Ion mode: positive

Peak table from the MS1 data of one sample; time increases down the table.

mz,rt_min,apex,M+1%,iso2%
259.968,1.33,8.1e0,-,-
124.043,1.34,2.8e1,-,-
129.023,1.34,5.1e1,-,-
393.996,1.34,1.6e1,-,-
134.046,1.35,1.7e1,-,-
123.047,1.36,3.9e1,-,-
147.032,1.36,1.0e1,-,-
130.964,1.36,1.0e1,-,-
145.964,1.36,9.0e0,-,-
143.035,1.37,1.7e1,-,-
111.011,1.37,1.5e1,-,-
134.048,1.38,1.9e1,-,-
128.953,1.38,1.1e1,-,-
130.969,1.38,9.1e0,-,-
116.073,1.38,7.1e0,-,-
147.080,1.39,2.8e1,-,-
408.002,1.39,9.4e0,-,-
246.989,1.40,9.5e0,-,-
141.962,1.41,3.4e1,-,-
278.038,1.41,9.1e0,-,-
104.056,1.42,2.5e1,-,-
102.058,1.43,1.3e1,-,-
182.084,1.44,1.2e1,-,-
128.034,1.44,8.1e0,-,-
269.972,1.45,8.1e0,-,-
329.941,1.46,1.0e1,-,-
382.090,1.47,1.7e1,-,-
545.085,1.47,7.1e0,-,-
222.065,1.49,5.4e1,-,-
332.564,1.49,2.4e1,29,-
463.998,1.49,1.6e1,-,-
601.074,1.49,1.0e1,-,-
171.036,1.49,7.1e0,-,-
141.022,1.50,5.1e1,-,-
542.068,1.50,2.7e1,-,-
544.068,1.50,2.2e1,-,-
147.082,1.50,2.1e1,-,-
123.012,1.50,1.5e1,-,-
175.026,1.51,3.8e1,-,-
189.122,1.51,1.6e1,-,-
433.965,1.51,1.5e1,-,-
443.980,1.51,9.1e0,-,-
589.072,1.52,3.6e1,-,-
134.043,1.52,1.3e1,-,-
426.003,1.52,1.2e1,-,-
147.032,1.53,3.8e1,-,-
287.978,1.53,1.8e1,-,-
158.014,1.54,8.1e0,-,-
524.067,1.54,7.3e0,-,-
673.181,1.55,5.3e1,-,-
229.161,1.55,4.8e1,-,-
128.957,1.55,1.1e1,-,-
130.054,1.56,4.8e1,-,-
182.092,1.56,1.0e1,-,-
102.093,1.57,1.5e1,-,-
169.021,1.57,1.5e1,-,-
241.162,1.57,6.1e0,-,-
133.064,1.58,7.1e0,-,-
116.071,1.61,7.1e0,-,-
115.039,1.61,6.1e0,-,-
322.087,1.62,1.1e1,-,-
111.018,1.63,1.0e1,-,-
153.043,1.63,9.1e0,-,-
397.042,1.63,6.5e0,-,-
155.006,1.67,1.2e1,-,-
524.195,1.68,1.9e1,-,-
396.041,1.69,1.2e1,-,-
111.032,1.69,6.6e0,-,-
157.021,1.70,1.6e1,-,-
117.940,1.70,7.1e0,-,-
111.006,1.71,6.6e0,-,-
136.086,1.72,1.1e1,-,-
121.069,1.72,1.1e1,-,-
143.041,1.72,8.3e0,-,-
135.947,1.73,6.1e0,-,-
104.109,1.74,2.2e1,-,-
381.088,1.75,2.9e1,-,-
158.964,1.75,2.8e1,-,-
130.971,1.75,1.8e1,-,-
245.013,1.75,8.9e0,-,-
127.042,1.78,1.6e1,-,-
276.001,1.78,1.2e1,-,-
143.964,1.79,1.4e1,-,-
160.114,1.79,8.1e0,-,-
166.063,1.80,4.5e1,-,-
121.066,1.80,2.0e1,-,-
337.106,1.80,8.1e0,-,-
145.957,1.80,7.1e0,-,-
515.131,1.82,1.6e1,-,-
697.083,1.82,1.6e1,-,-
157.010,1.82,9.1e0,-,-
169.019,1.83,1.5e1,-,-
130.974,1.84,1.1e1,-,-
205.038,1.86,2.5e1,-,-
297.100,1.86,1.1e1,-,-
524.204,1.87,4.7e1,-,-
361.010,1.88,1.4e1,-,-
189.001,1.88,6.2e0,-,-
130.052,1.89,4.5e1,-,-
119.052,1.89,3.9e1,-,-
152.060,1.89,2.4e1,-,-
232.007,1.89,1.3e1,-,-
189.959,1.89,2.7e1,-,-
275.021,1.89,1.4e1,-,-
217.959,1.90,2.2e1,-,-
247.131,1.91,3.3e1,-,-
233.152,1.92,1.9e1,-,-
102.092,1.92,1.4e1,-,-
145.053,1.92,7.1e0,-,-
170.045,1.93,5.0e1,-,-
142.053,1.93,3.2e1,-,-
226.020,1.93,6.1e0,-,-
145.015,1.94,1.4e1,-,-
169.015,1.94,3.7e1,-,-
348.076,1.95,4.4e1,-,-
252.079,1.96,2.7e1,-,-
111.025,1.97,9.1e0,-,-
247.137,1.98,2.3e1,-,-
121.068,1.98,2.2e1,-,-
130.970,1.99,1.4e1,-,-
155.007,2.00,1.7e1,-,-
158.963,2.00,2.8e1,-,-
206.108,2.00,9.1e0,-,-
112.961,2.00,6.1e0,-,-
113.969,2.01,3.9e1,-,-
104.109,2.01,1.0e1,-,-
241.164,2.02,3.8e1,-,-
116.074,2.04,1.9e1,-,-
137.053,2.05,1.4e1,-,-
193.131,2.05,1.1e1,-,-
186.081,2.06,1.9e1,-,-
128.953,2.06,1.8e1,-,-
201.007,2.09,7.1e0,-,-
158.965,2.10,3.3e1,-,-
143.968,2.11,1.2e1,-,-
184.063,2.11,2.5e1,-,-
145.971,2.12,7.1e0,-,-
322.091,2.13,8.1e0,-,-
127.043,2.13,7.1e0,-,-
422.118,2.15,2.7e1,22,-
166.091,2.16,9.1e0,-,-
384.017,2.16,1.8e1,-,-
364.056,2.16,1.3e1,-,-
478.115,2.17,1.5e1,-,-
366.144,2.17,1.1e1,-,-
481.112,2.18,3.1e1,-,-
128.958,2.18,2.0e1,-,-
145.054,2.18,9.1e0,-,-
221.091,2.20,2.6e1,-,-
375.196,2.21,1.0e1,-,-
404.092,2.25,7.1e0,-,-
166.099,2.26,9.4e0,-,-
209.048,2.27,3.1e1,-,-
151.096,2.27,1.4e1,-,-
160.081,2.27,4.7e1,-,-
102.094,2.27,2.5e1,-,-
323.076,2.27,2.4e1,-,-
121.030,2.27,1.5e1,-,-
311.134,2.29,9.1e0,-,-
356.018,2.30,1.9e1,-,-
185.992,2.30,1.4e1,-,-
109.034,2.31,8.1e0,-,-
128.954,2.33,2.7e1,-,-
203.068,2.33,9.1e0,-,-
185.953,2.33,6.3e0,-,-
116.075,2.35,7.1e0,-,-
314.188,2.36,2.6e1,-,-
155.008,2.36,1.8e1,-,-
298.124,2.36,1.0e1,-,-
179.053,2.37,2.7e1,-,-
203.058,2.37,9.1e0,-,-
114.974,2.37,8.1e0,-,-
115.973,2.38,8.1e0,-,-
145.928,2.38,7.1e0,-,-
217.158,2.39,4.8e1,-,-
148.059,2.39,1.1e1,-,-
112.959,2.39,7.1e0,-,-
185.947,2.40,7.2e0,-,-
321.104,2.42,4.1e1,-,-
250.100,2.42,1.4e1,-,-
300.170,2.42,1.4e1,-,-
102.093,2.43,1.7e1,-,-
376.185,2.43,1.4e1,-,-
121.086,2.44,1.2e1,-,-
186.967,2.44,1.8e1,-,-
184.985,2.45,6.1e0,-,-
343.198,2.46,8.1e0,-,-
159.965,2.46,7.4e0,-,-
155.001,2.47,2.2e1,-,-
114.971,2.48,9.1e0,-,-
100.512,2.48,8.1e0,-,-
434.165,2.49,2.1e1,-,-
215.143,2.49,1.8e1,-,-
182.966,2.50,7.1e0,-,-
219.975,2.51,2.9e1,-,-
318.175,2.51,2.0e1,-,-
245.992,2.51,1.1e1,-,-
116.072,2.51,1.1e1,-,-
247.966,2.52,2.1e1,-,-
103.055,2.55,3.0e1,-,-
